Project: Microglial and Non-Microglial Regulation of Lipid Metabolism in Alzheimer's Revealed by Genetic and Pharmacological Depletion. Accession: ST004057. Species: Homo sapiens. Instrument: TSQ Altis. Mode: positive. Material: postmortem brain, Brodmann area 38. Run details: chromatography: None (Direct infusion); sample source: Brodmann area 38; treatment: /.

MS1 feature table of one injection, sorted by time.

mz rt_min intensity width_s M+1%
991.4 5.20 2.2e5 300 97
976.5 5.21 2.2e5 12 -
904.1 5.21 2.2e5 7 -
858.1 5.21 2.0e5 9 -
870.2 5.22 2.6e5 264 -
714.9 5.22 2.6e5 14 -
934.0 5.24 2.5e5 259 -
889.4 5.24 2.2e5 19 -
872.9 5.24 1.9e5 4 -
961.1 5.25 2.3e5 14 -
602.8 5.25 2.2e5 10 -
883.3 5.25 2.2e5 6 -
994.5 5.25 2.1e5 17 -
977.4 5.25 1.7e5 7 -
727.1 5.26 2.5e5 10 -
667.8 5.26 2.1e5 7 -
980.1 5.26 1.7e5 5 -
871.8 5.28 2.6e5 10 -
904.9 5.28 2.5e5 24 -
866.0 5.28 2.3e5 7 -
983.3 5.28 2.3e5 9 -
825.4 5.28 1.6e5 5 -
982.6 5.29 2.1e5 33 -
891.1 5.29 2.1e5 8 -
957.3 5.30 2.3e5 9 -
941.0 5.32 2.3e5 13 -
888.0 5.32 2.2e5 7 -
952.3 5.33 2.4e5 293 90
887.0 5.33 2.1e5 6 -
999.4 5.33 2.0e5 9 -
713.2 5.33 2.0e5 6 -
668.8 5.34 2.3e5 14 -
971.9 5.34 2.2e5 9 -
951.8 5.34 2.1e5 6 -
939.0 5.34 2.0e5 12 -
922.3 5.34 1.8e5 7 -
601.9 5.36 2.6e5 36 -
906.4 5.36 2.6e5 20 -
993.8 5.36 2.5e5 15 -
876.2 5.36 2.2e5 10 -
992.2 5.36 1.7e5 10 -
959.8 5.37 2.6e5 22 -
676.0 5.37 2.6e5 6 -
962.8 5.37 2.6e5 19 -
925.4 5.37 2.4e5 24 -
975.8 5.37 2.4e5 38 -
968.2 5.37 2.3e5 14 -
988.2 5.37 1.9e5 10 94
638.0 5.38 2.6e5 9 -
885.6 5.38 2.4e5 31 -
872.8 5.38 2.4e5 6 -
993.0 5.38 2.3e5 14 -
957.9 5.38 2.2e5 25 -
983.6 5.38 2.1e5 15 -
921.3 5.38 2.1e5 7 -
976.2 5.38 2.0e5 15 -
940.6 5.40 2.6e5 21 -
607.8 5.41 2.4e5 4 -
965.7 5.41 2.3e5 9 -
990.8 5.41 2.2e5 26 -
877.0 5.41 2.2e5 16 -
975.4 5.41 1.9e5 6 -
966.1 5.42 2.6e5 19 88
902.2 5.42 2.2e5 5 -
995.3 5.42 2.1e5 12 -
943.0 5.44 2.7e5 25 -
911.1 5.44 2.5e5 15 -
978.3 5.44 2.5e5 36 -
943.4 5.45 2.5e5 9 -
932.2 5.45 2.4e5 12 -
917.7 5.45 2.4e5 18 -
924.3 5.45 2.4e5 14 -
987.1 5.45 2.0e5 20 -
993.4 5.46 2.6e5 10 -
905.4 5.46 2.6e5 15 -
957.2 5.46 2.1e5 10 -
662.2 5.48 2.5e5 7 -
983.1 5.48 2.3e5 15 -
627.9 5.48 2.0e5 11 -
916.2 5.49 2.6e5 13 -
879.3 5.49 2.3e5 7 -
915.3 5.49 1.8e5 6 -
862.1 5.50 2.6e5 6 -
965.2 5.50 2.3e5 18 -
894.8 5.50 2.2e5 10 -
698.0 5.52 2.5e5 9 -
951.5 5.52 2.5e5 71 -
910.9 5.52 2.1e5 7 -
729.1 5.53 2.6e5 11 -
936.2 5.53 2.6e5 8 -
851.1 5.53 2.3e5 6 -
901.3 5.53 2.2e5 9 -
889.5 5.54 2.4e5 17 -
929.1 5.54 1.6e5 8 -
888.9 5.56 2.6e5 26 -
967.8 5.56 2.4e5 9 -
958.5 5.56 2.4e5 21 -
888.1 5.57 2.3e5 4 -
937.2 5.57 1.7e5 8 -
853.8 5.58 2.6e5 7 -
894.1 5.58 2.4e5 13 -
984.5 5.58 2.1e5 14 -
917.3 5.60 2.5e5 34 -
987.7 5.60 2.4e5 65 -
904.0 5.60 2.3e5 7 -
961.4 5.60 2.2e5 6 -
920.1 5.60 2.1e5 15 -
977.9 5.60 1.5e5 4 -
884.9 5.61 2.3e5 5 -
970.9 5.62 2.6e5 38 -
971.8 5.62 2.6e5 21 -
937.6 5.62 2.6e5 43 -
744.1 5.62 2.1e5 7 -
895.9 5.64 2.6e5 6 -
864.1 5.64 1.9e5 6 -
960.2 5.65 2.3e5 9 -
970.0 5.65 2.2e5 11 -
965.7 5.66 2.5e5 14 -
939.1 5.66 2.3e5 21 -
978.8 5.68 2.5e5 9 -
954.1 5.69 2.5e5 30 -
952.3 5.69 2.4e5 11 -
989.9 5.69 2.3e5 12 -
980.1 5.69 2.2e5 18 -
982.7 5.69 2.0e5 18 -
970.2 5.69 1.9e5 7 -
648.1 5.69 1.8e5 8 -
962.8 5.70 2.6e5 20 -
993.8 5.70 2.6e5 30 82
955.6 5.70 2.4e5 47 -
933.9 5.70 2.3e5 4 -
877.0 5.70 2.2e5 6 -
973.0 5.70 2.1e5 20 -
988.1 5.70 2.0e5 15 -
986.0 5.70 1.9e5 16 -
923.7 5.72 2.6e5 23 -
960.7 5.72 2.4e5 308 -
866.1 5.72 1.9e5 11 -
951.0 5.73 2.1e5 17 -
984.1 5.74 2.1e5 35 -
925.9 5.74 1.9e5 3 -
997.0 5.76 2.3e5 22 -
887.8 5.77 2.5e5 4 -
645.9 5.77 2.3e5 8 -
993.0 5.77 2.2e5 13 -
981.7 5.80 2.6e5 11 -
667.0 5.80 2.5e5 7 -
909.7 5.80 2.5e5 10 -
933.5 5.80 2.4e5 20 -
901.1 5.81 2.5e5 19 -
943.3 5.81 2.2e5 9 -
960.1 5.81 2.0e5 6 -
870.2 5.82 2.6e5 10 -
950.6 5.82 2.3e5 66 -
907.0 5.82 2.2e5 6 -
904.9 5.84 2.6e5 18 -
973.6 5.84 2.5e5 26 -
968.1 5.84 2.3e5 6 -
992.2 5.84 2.1e5 24 -
619.5 5.85 2.5e5 23 -
959.0 5.85 2.5e5 18 -
986.9 5.85 2.3e5 25 -
955.3 5.86 2.6e5 21 -
897.1 5.86 2.5e5 6 -
975.1 5.86 2.4e5 7 -
911.2 5.86 2.2e5 5 -
983.0 5.86 2.0e5 9 -
989.0 5.86 2.0e5 17 -
941.1 5.86 1.8e5 6 -
964.8 5.88 2.3e5 28 -
992.1 5.89 2.5e5 18 -
991.1 5.89 2.1e5 22 -
895.0 5.89 2.1e5 11 -
893.2 5.89 2.0e5 12 -
959.2 5.91 1.7e5 6 -
977.9 5.91 1.2e5 6 -
961.4 5.92 2.4e5 7 -
978.8 5.92 2.4e5 30 -
917.6 5.93 2.6e5 50 -
885.2 5.93 2.4e5 6 -
865.9 5.93 2.3e5 5 -
971.9 5.95 2.5e5 8 -
875.9 5.96 2.0e5 6 -
882.3 5.97 2.6e5 22 -
898.1 5.99 2.1e5 6 -
891.9 5.99 2.0e5 18 -
938.6 6.00 2.5e5 16 -
951.9 6.00 2.4e5 32 -
938.0 6.00 1.9e5 7 -
907.2 6.00 1.4e5 5 -
966.0 6.01 2.6e5 17 -
880.9 6.01 2.6e5 14 -
989.5 6.01 2.6e5 38 -
976.6 6.01 2.5e5 44 91
929.0 6.01 2.2e5 7 -
910.1 6.01 2.1e5 19 -
950.0 6.03 2.6e5 63 -
936.2 6.03 2.5e5 14 -
968.0 6.03 2.2e5 9 -
904.1 6.03 1.9e5 6 -
